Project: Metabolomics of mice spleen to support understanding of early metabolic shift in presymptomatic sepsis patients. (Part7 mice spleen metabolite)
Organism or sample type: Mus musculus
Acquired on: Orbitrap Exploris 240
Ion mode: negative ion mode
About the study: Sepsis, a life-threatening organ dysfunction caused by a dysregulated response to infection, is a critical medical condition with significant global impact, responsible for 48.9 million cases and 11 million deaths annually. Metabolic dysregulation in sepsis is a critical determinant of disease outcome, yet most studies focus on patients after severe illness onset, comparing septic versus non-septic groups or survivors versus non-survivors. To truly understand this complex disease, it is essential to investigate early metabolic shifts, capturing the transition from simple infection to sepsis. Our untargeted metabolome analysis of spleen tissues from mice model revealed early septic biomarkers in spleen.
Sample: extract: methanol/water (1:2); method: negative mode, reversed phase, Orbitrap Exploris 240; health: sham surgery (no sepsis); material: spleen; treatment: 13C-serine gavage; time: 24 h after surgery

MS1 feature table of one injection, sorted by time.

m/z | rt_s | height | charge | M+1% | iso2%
276.899 | 273 | 9.3e4 | - | - | -
250.951 | 273 | 8.9e4 | - | - | -
303.930 | 273 | 8.8e4 | - | - | -
337.960 | 273 | 8.5e4 | - | - | -
341.954 | 273 | 7.4e4 | - | - | -
278.896 | 273 | 6.4e4 | - | - | -
318.938 | 273 | 5.8e4 | - | - | -
150.018 | 273 | 5.0e4 | - | - | -
700.383 | 274 | 1.5e5 | - | - | -
403.068 | 275 | 1.8e5 | - | - | -
288.120 | 275 | 1.5e5 | - | - | -
230.115 | 275 | 9.1e4 | - | - | -
308.125 | 275 | 4.2e5 | - | - | -
395.095 | 275 | 8.5e4 | - | - | -
358.070 | 275 | 5.4e4 | - | - | -
342.987 | 276 | 4.4e5 | - | - | -
187.109 | 276 | 3.3e5 | - | - | -
540.044 | 276 | 3.2e5 | - | - | -
359.031 | 276 | 2.9e5 | - | - | -
302.045 | 276 | 2.5e5 | 1 | 12 | -
576.021 | 276 | 1.9e5 | - | - | -
111.020 | 276 | 1.8e5 | - | - | -
407.052 | 276 | 1.7e5 | 1 | 19 | -
376.057 | 276 | 1.6e5 | - | - | -
477.211 | 276 | 1.3e5 | - | - | -
383.990 | 276 | 1.3e5 | 1 | 36 | 67
386.241 | 276 | 1.2e5 | - | - | -
331.060 | 276 | 1.2e5 | - | - | -
110.025 | 276 | 1.1e5 | - | - | -
488.917 | 276 | 9.9e4 | - | - | -
459.257 | 276 | 9.3e4 | - | - | -
331.037 | 276 | 9.2e4 | - | - | -
244.059 | 276 | 8.9e4 | - | - | -
333.094 | 276 | 8.4e4 | - | - | -
403.904 | 276 | 7.7e4 | - | - | -
338.184 | 276 | 7.3e4 | - | - | -
332.959 | 276 | 7.0e4 | - | - | -
437.967 | 276 | 6.7e4 | - | - | -
153.030 | 276 | 6.1e4 | - | - | -
152.035 | 276 | 5.4e4 | - | - | -
215.067 | 276 | 5.2e4 | - | - | -
336.060 | 277 | 2.1e5 | - | - | -
356.000 | 277 | 1.3e5 | - | - | -
366.029 | 277 | 1.2e5 | - | - | -
359.110 | 277 | 8.5e4 | - | - | -
357.997 | 277 | 8.1e4 | - | - | -
371.921 | 277 | 6.8e4 | - | - | -
390.933 | 277 | 6.7e4 | - | - | -
405.901 | 277 | 6.4e4 | - | - | -
375.960 | 277 | 4.9e4 | - | - | -
275.089 | 277 | 3.6e5 | - | - | -
343.946 | 277 | 8.5e4 | - | - | -
217.083 | 277 | 5.8e4 | - | - | -
319.006 | 277 | 5.4e4 | - | - | -
129.019 | 277 | 5.2e4 | - | - | -
364.003 | 278 | 2.1e5 | - | - | -
353.974 | 278 | 1.6e5 | - | - | -
276.102 | 279 | 3.8e5 | 1 | 9 | -
436.093 | 279 | 8.6e4 | - | - | -
387.225 | 279 | 5.6e4 | - | - | -
259.094 | 279 | 3.4e5 | - | - | -
344.031 | 279 | 2.0e5 | - | - | -
345.039 | 279 | 1.3e5 | - | - | -
334.003 | 279 | 1.3e5 | - | - | -
369.979 | 279 | 7.4e4 | - | - | -
421.025 | 279 | 6.4e4 | - | - | -
371.976 | 279 | 5.6e4 | - | - | -
315.204 | 279 | 5.6e4 | - | - | -
302.136 | 280 | 1.9e5 | - | - | -
757.915 | 280 | 1.1e5 | - | - | -
274.141 | 280 | 9.8e4 | - | - | -
260.940 | 280 | 9.7e4 | - | - | -
250.911 | 280 | 8.3e4 | - | - | -
286.888 | 280 | 7.9e4 | - | - | -
288.885 | 280 | 6.7e4 | - | - | -
296.917 | 280 | 5.5e4 | - | - | -
403.068 | 281 | 3.4e5 | - | - | -
393.040 | 281 | 2.3e5 | - | - | -
383.011 | 281 | 1.1e5 | - | - | -
372.139 | 281 | 9.9e4 | - | - | -
358.071 | 281 | 8.1e4 | - | - | -
337.129 | 281 | 1.2e5 | - | - | -
596.296 | 281 | 1.2e5 | - | - | -
315.168 | 281 | 9.9e4 | - | - | -
332.146 | 281 | 7.5e4 | - | - | -
274.859 | 281 | 6.9e4 | - | - | -
419.990 | 282 | 4.3e5 | - | - | -
464.988 | 282 | 3.1e5 | - | - | -
263.071 | 282 | 2.8e5 | - | - | -
245.060 | 282 | 2.7e5 | - | - | -
404.205 | 282 | 1.7e5 | 1 | 20 | -
565.921 | 282 | 1.6e5 | - | - | -
444.930 | 282 | 1.5e5 | - | - | -
415.145 | 282 | 1.3e5 | - | - | -
528.352 | 282 | 1.3e5 | - | - | -
301.152 | 282 | 6.9e4 | - | - | -
667.332 | 282 | 5.4e4 | - | - | -
304.151 | 283 | 1.1e5 | - | - | -
247.962 | 283 | 8.2e4 | - | - | -
102.949 | 283 | 3.7e5 | - | - | -
201.088 | 283 | 3.7e5 | - | - | -
161.046 | 283 | 2.0e5 | - | - | -
403.105 | 283 | 1.2e5 | - | - | -
850.946 | 283 | 1.2e5 | 2 | 96 | -
816.436 | 283 | 1.1e5 | 2 | 85 | -
393.076 | 283 | 6.9e4 | - | - | -
331.162 | 283 | 5.3e4 | - | - | -
486.218 | 284 | 4.0e5 | 1 | 21 | -
437.089 | 284 | 3.4e5 | - | - | -
435.221 | 284 | 2.1e5 | - | - | -
372.225 | 284 | 1.9e5 | - | - | -
418.231 | 284 | 1.8e5 | - | - | -
427.060 | 284 | 1.7e5 | 1 | 23 | -
261.109 | 284 | 1.5e5 | - | - | -
213.124 | 284 | 1.5e5 | - | - | -
392.091 | 284 | 1.4e5 | 1 | 20 | 28
340.199 | 284 | 1.4e5 | - | - | -
613.198 | 284 | 9.9e4 | - | - | -
417.032 | 284 | 8.9e4 | 1 | 40 | 48
217.083 | 284 | 7.7e4 | - | - | -
316.151 | 284 | 6.8e4 | - | - | -
516.189 | 284 | 3.7e5 | - | - | -
552.166 | 284 | 3.5e5 | - | - | -
381.139 | 284 | 2.9e5 | - | - | -
235.120 | 284 | 2.8e5 | - | - | -
330.052 | 284 | 2.1e5 | - | - | -
331.060 | 284 | 1.9e5 | - | - | -
345.128 | 284 | 1.9e5 | - | - | -
267.146 | 284 | 1.8e5 | - | - | -
321.031 | 284 | 1.7e5 | - | - | -
348.008 | 284 | 1.6e5 | - | - | -
320.023 | 284 | 1.4e5 | - | - | -
337.980 | 284 | 1.3e5 | - | - | -
347.104 | 284 | 1.3e5 | - | - | -
374.062 | 284 | 9.0e4 | - | - | -
333.060 | 284 | 9.0e4 | - | - | -
257.131 | 284 | 8.1e4 | - | - | -
323.028 | 284 | 6.5e4 | - | - | -
364.033 | 284 | 6.4e4 | - | - | -
373.956 | 284 | 6.3e4 | - | - | -
389.034 | 284 | 6.2e4 | - | - | -
444.045 | 284 | 5.9e4 | - | - | -
322.020 | 284 | 5.6e4 | - | - | -
476.990 | 284 | 5.4e4 | - | - | -
538.022 | 284 | 5.2e4 | - | - | -
359.994 | 285 | 6.8e4 | - | - | -
430.267 | 285 | 6.6e4 | - | - | -
434.016 | 285 | 5.6e4 | - | - | -
125.873 | 286 | 3.4e5 | - | - | -
603.338 | 286 | 1.9e5 | - | - | -
497.177 | 286 | 6.5e4 | - | - | -
346.056 | 286 | 6.0e4 | - | - | -
308.864 | 286 | 5.6e4 | - | - | -
223.902 | 286 | 5.5e4 | - | - | -
301.131 | 286 | 2.6e5 | 1 | 32 | -
197.902 | 286 | 1.9e5 | - | - | -
128.878 | 286 | 1.6e5 | - | - | -
172.868 | 286 | 1.4e5 | - | - | -
375.918 | 286 | 1.2e5 | - | - | -
339.941 | 286 | 1.2e5 | - | - | -
251.053 | 286 | 1.1e5 | - | - | -
485.237 | 286 | 9.6e4 | - | - | -
349.970 | 286 | 9.5e4 | - | - | -
257.914 | 286 | 9.3e4 | - | - | -
511.793 | 286 | 8.2e4 | - | - | -
240.855 | 286 | 7.9e4 | - | - | -
377.915 | 286 | 7.6e4 | - | - | -
92.920 | 286 | 6.8e4 | - | - | -
193.877 | 286 | 6.6e4 | - | - | -
275.880 | 286 | 5.2e4 | - | - | -
207.919 | 286 | 4.8e4 | - | - | -
274.141 | 287 | 1.1e5 | - | - | -
318.167 | 287 | 6.8e4 | - | - | -
542.301 | 288 | 1.1e5 | 2 | 45 | -
346.162 | 288 | 7.8e4 | - | - | -
420.974 | 288 | 6.1e4 | - | - | -
337.044 | 288 | 4.3e5 | 1 | 12 | -
132.868 | 288 | 3.5e5 | - | - | -
134.865 | 288 | 2.6e5 | - | - | -
244.130 | 288 | 2.3e5 | 1 | 9 | -
240.099 | 288 | 1.9e5 | - | - | -
288.120 | 288 | 1.3e5 | - | - | -
385.021 | 288 | 1.1e5 | - | - | -
286.189 | 288 | 1.1e5 | - | - | -
286.105 | 288 | 1.1e5 | - | - | -
354.092 | 288 | 7.1e4 | - | - | -
373.209 | 288 | 6.7e4 | - | - | -
831.423 | 289 | 1.1e5 | 1 | 41 | -
125.873 | 290 | 3.4e5 | - | - | -
886.465 | 290 | 2.9e5 | 2 | 117 | -
127.870 | 290 | 2.3e5 | - | - | -
229.874 | 290 | 2.1e5 | - | - | -
170.871 | 290 | 1.9e5 | - | - | -
155.874 | 290 | 1.8e5 | - | - | -
382.173 | 290 | 1.7e5 | 1 | 19 | -
157.872 | 290 | 1.3e5 | - | - | -
238.858 | 290 | 1.0e5 | - | - | -
402.236 | 290 | 5.3e4 | - | - | -
210.884 | 290 | 5.0e4 | - | - | -
277.086 | 290 | 3.6e5 | 1 | 9 | 3
231.099 | 290 | 2.9e5 | 1 | 10 | -
126.881 | 290 | 2.3e5 | - | - | -
136.863 | 290 | 1.0e5 | - | - | -
326.830 | 290 | 1.0e5 | 1 | 13 | -
231.871 | 290 | 8.6e4 | - | - | -
199.072 | 290 | 8.2e4 | - | - | -
149.887 | 290 | 6.5e4 | - | - | -
494.790 | 290 | 6.2e4 | - | - | -
170.833 | 290 | 5.7e4 | - | - | -
482.790 | 290 | 5.3e4 | 1 | 23 | -
628.270 | 291 | 9.1e4 | - | - | -
357.251 | 291 | 8.1e4 | - | - | -
465.787 | 291 | 7.6e4 | - | - | -
414.247 | 291 | 7.6e4 | - | - | -
599.389 | 291 | 6.6e4 | - | - | -
258.146 | 292 | 1.4e5 | - | - | -
561.152 | 292 | 7.6e4 | - | - | -
730.365 | 292 | 4.5e5 | 1 | 40 | 9
393.040 | 292 | 1.5e5 | - | - | -
343.198 | 292 | 1.2e5 | - | - | -
429.016 | 292 | 1.1e5 | - | - | -
418.144 | 292 | 8.8e4 | - | - | -
515.146 | 292 | 8.7e4 | - | - | -
888.444 | 292 | 8.3e4 | - | - | -
431.013 | 292 | 7.0e4 | - | - | -
438.211 | 292 | 6.7e4 | - | - | -
403.068 | 292 | 5.7e4 | - | - | -
125.873 | 293 | 3.6e5 | - | - | -
219.845 | 293 | 1.5e5 | - | - | -
302.172 | 293 | 1.0e5 | - | - | -
123.902 | 293 | 8.3e4 | - | - | -
189.858 | 293 | 7.6e4 | - | - | -
153.900 | 293 | 6.7e4 | - | - | -
199.899 | 293 | 6.4e4 | - | - | -
215.868 | 294 | 4.3e5 | - | - | -
217.866 | 294 | 3.0e5 | - | - | -
227.894 | 294 | 3.0e5 | - | - | -
180.900 | 294 | 2.3e5 | - | - | -
601.248 | 294 | 1.4e5 | - | - | -
307.856 | 294 | 1.3e5 | - | - | -
207.837 | 294 | 1.2e5 | - | - | -
101.941 | 294 | 1.2e5 | - | - | -
205.840 | 294 | 1.2e5 | - | - | -
329.183 | 294 | 1.1e5 | - | - | -
211.918 | 294 | 1.1e5 | - | - | -
221.843 | 294 | 9.5e4 | - | - | -
182.897 | 294 | 8.7e4 | - | - | -
237.933 | 294 | 7.5e4 | - | - | -
258.916 | 294 | 6.4e4 | - | - | -
219.863 | 294 | 6.2e4 | - | - | -
153.913 | 294 | 6.0e4 | - | - | -
197.890 | 294 | 5.9e4 | - | - | -
315.168 | 294 | 5.9e4 | - | - | -
163.847 | 294 | 5.5e4 | - | - | -
197.808 | 294 | 5.5e4 | - | - | -
285.909 | 294 | 5.4e4 | - | - | -
133.907 | 294 | 5.0e4 | - | - | -
257.819 | 294 | 4.9e4 | - | - | -
209.834 | 294 | 4.9e4 | - | - | -
102.949 | 294 | 3.4e5 | - | - | -
637.343 | 294 | 3.1e5 | 1 | 36 | -
136.910 | 294 | 2.7e5 | - | - | -
357.226 | 294 | 1.8e5 | - | - | -
695.349 | 294 | 1.3e5 | - | - | -
766.401 | 294 | 1.1e5 | - | - | -
138.907 | 294 | 9.1e4 | - | - | -
248.887 | 294 | 8.8e4 | - | - | -
315.204 | 295 | 3.0e5 | 1 | 13 | -
358.047 | 295 | 1.3e5 | - | - | -
800.943 | 295 | 1.0e5 | - | - | -
348.018 | 295 | 9.0e4 | - | - | -
823.444 | 295 | 8.9e4 | - | - | -
359.055 | 295 | 6.9e4 | - | - | -
263.044 | 296 | 4.0e5 | - | - | -
273.073 | 296 | 3.3e5 | - | - | -
351.932 | 296 | 2.8e5 | - | - | -
487.234 | 296 | 1.9e5 | 2 | 50 | -
363.958 | 296 | 1.9e5 | - | - | -
466.279 | 296 | 1.6e5 | - | - | -
353.929 | 296 | 1.5e5 | - | - | -
815.428 | 296 | 1.3e5 | 2 | 75 | -
265.041 | 296 | 1.3e5 | - | - | -
568.139 | 296 | 8.9e4 | - | - | -
290.063 | 296 | 7.8e4 | - | - | -
369.995 | 296 | 5.7e4 | - | - | -
396.026 | 296 | 3.5e5 | - | - | -
385.997 | 296 | 2.3e5 | - | - | -
357.251 | 296 | 2.2e5 | - | - | -
409.257 | 296 | 1.9e5 | - | - | -
445.234 | 296 | 1.7e5 | - | - | -
455.263 | 296 | 1.5e5 | - | - | -
639.305 | 296 | 1.0e5 | - | - | -
472.253 | 296 | 9.5e4 | - | - | -
351.028 | 296 | 8.9e4 | - | - | -
301.152 | 296 | 7.8e4 | - | - | -
387.995 | 296 | 6.2e4 | - | - | -
518.249 | 297 | 4.5e5 | 1 | 28 | -
239.903 | 297 | 2.3e5 | - | - | -
375.969 | 297 | 1.4e5 | - | - | -
377.966 | 297 | 8.2e4 | - | - | -
167.928 | 297 | 6.4e4 | - | - | -
359.157 | 297 | 5.1e4 | - | - | -
523.125 | 297 | 5.0e4 | - | - | -
420.225 | 298 | 2.5e5 | - | - | -
338.859 | 298 | 6.5e4 | - | - | -
723.932 | 298 | 3.2e5 | 2 | 84 | -
695.422 | 298 | 2.0e5 | 2 | 101 | -
718.424 | 298 | 1.1e5 | 2 | 102 | -
358.173 | 298 | 5.4e4 | - | - | -
371.982 | 299 | 3.0e5 | 1 | 16 | 32
326.984 | 299 | 2.8e5 | - | - | -
361.953 | 299 | 2.2e5 | - | - | -
363.949 | 299 | 1.2e5 | - | - | -
746.935 | 299 | 1.1e5 | 2 | 85 | -
366.215 | 299 | 9.2e4 | - | - | -
482.944 | 299 | 6.9e4 | - | - | -
251.053 | 299 | 6.8e4 | - | - | -
766.386 | 299 | 6.6e4 | 1 | 49 | -
353.057 | 299 | 6.6e4 | - | - | -
337.013 | 300 | 3.0e5 | - | - | -
258.146 | 300 | 2.9e5 | 1 | 10 | -
325.989 | 300 | 2.0e5 | - | - | -
524.284 | 300 | 2.0e5 | - | - | -
327.987 | 300 | 1.8e5 | 1 | 37 | 19
338.015 | 300 | 1.7e5 | 1 | 22 | -
528.109 | 300 | 1.4e5 | - | - | -
383.114 | 300 | 1.2e5 | - | - | -
291.021 | 300 | 1.1e5 | - | - | -
301.050 | 300 | 1.1e5 | - | - | -
326.997 | 300 | 7.7e4 | - | - | -
328.981 | 300 | 7.1e4 | - | - | -
205.035 | 300 | 6.9e4 | - | - | -
400.182 | 300 | 6.5e4 | - | - | -
259.070 | 300 | 6.4e4 | - | - | -
317.094 | 300 | 5.5e4 | - | - | -
434.085 | 300 | 5.5e4 | - | - | -
342.052 | 300 | 5.4e4 | - | - | -
336.018 | 300 | 4.5e5 | - | - | -
334.081 | 300 | 3.0e5 | - | - | -
280.107 | 300 | 2.2e5 | - | - | -
300.042 | 300 | 1.5e5 | - | - | -
386.113 | 300 | 1.3e5 | - | - | -
374.011 | 300 | 6.7e4 | - | - | -
288.157 | 300 | 6.7e4 | - | - | -
290.013 | 300 | 5.9e4 | - | - | -
496.241 | 300 | 5.8e4 | - | - | -
419.009 | 300 | 5.3e4 | - | - | -
244.130 | 301 | 3.5e5 | - | - | -
324.168 | 301 | 2.4e5 | - | - | -
290.136 | 301 | 1.4e5 | - | - | -
245.097 | 301 | 1.1e5 | - | - | -
358.123 | 301 | 7.8e4 | - | - | -
354.176 | 301 | 7.6e4 | - | - | -
385.105 | 301 | 5.0e4 | - | - | -
439.195 | 302 | 3.0e5 | 1 | 21 | -
358.047 | 302 | 9.5e4 | - | - | -
357.251 | 302 | 8.7e4 | - | - | -
348.018 | 302 | 7.7e4 | - | - | -
385.257 | 302 | 1.2e5 | - | - | -
345.214 | 302 | 1.1e5 | - | - | -
411.996 | 303 | 4.2e5 | - | - | -
413.004 | 303 | 3.6e5 | 1 | 22 | 17
335.061 | 303 | 1.4e5 | - | - | -
135.032 | 303 | 1.1e5 | - | - | -
113.989 | 303 | 1.1e5 | - | - | -
588.254 | 303 | 1.1e5 | - | - | -
326.057 | 303 | 8.7e4 | - | - | -
512.929 | 303 | 7.5e4 | - | - | -
649.147 | 303 | 7.4e4 | - | - | -
420.098 | 303 | 7.4e4 | - | - | -
383.043 | 303 | 6.8e4 | - | - | -
366.998 | 303 | 6.7e4 | - | - | -
431.063 | 303 | 6.5e4 | - | - | -
657.365 | 303 | 5.3e4 | - | - | -
408.002 | 303 | 5.3e4 | - | - | -
391.938 | 304 | 4.1e5 | 1 | 19 | 62
237.092 | 304 | 3.4e5 | - | - | -
401.967 | 304 | 2.8e5 | 1 | 28 | 32
429.912 | 304 | 5.8e4 | - | - | -
357.178 | 304 | 5.3e4 | - | - | -
427.915 | 304 | 5.5e4 | - | - | -
272.162 | 305 | 3.8e5 | - | - | -
400.257 | 305 | 1.8e5 | 1 | 17 | -
851.511 | 305 | 9.4e4 | 1 | 36 | -
386.155 | 305 | 8.3e4 | - | - | -
343.210 | 305 | 6.4e4 | - | - | -
943.979 | 306 | 1.3e5 | 2 | 108 | -
207.837 | 306 | 7.9e4 | - | - | -
182.897 | 306 | 7.2e4 | - | - | -
486.221 | 306 | 1.6e5 | - | - | -
406.949 | 306 | 1.2e5 | - | - | -
357.251 | 306 | 1.0e5 | - | - | -
415.231 | 306 | 6.4e4 | - | - | -
366.015 | 306 | 5.4e4 | - | - | -
345.178 | 306 | 4.9e4 | - | - | -
332.031 | 307 | 2.7e5 | - | - | -
396.077 | 307 | 2.7e5 | 1 | 14 | -
322.003 | 307 | 1.9e5 | - | - | -
311.974 | 307 | 1.5e5 | - | - | -
427.007 | 307 | 1.3e5 | - | - | -
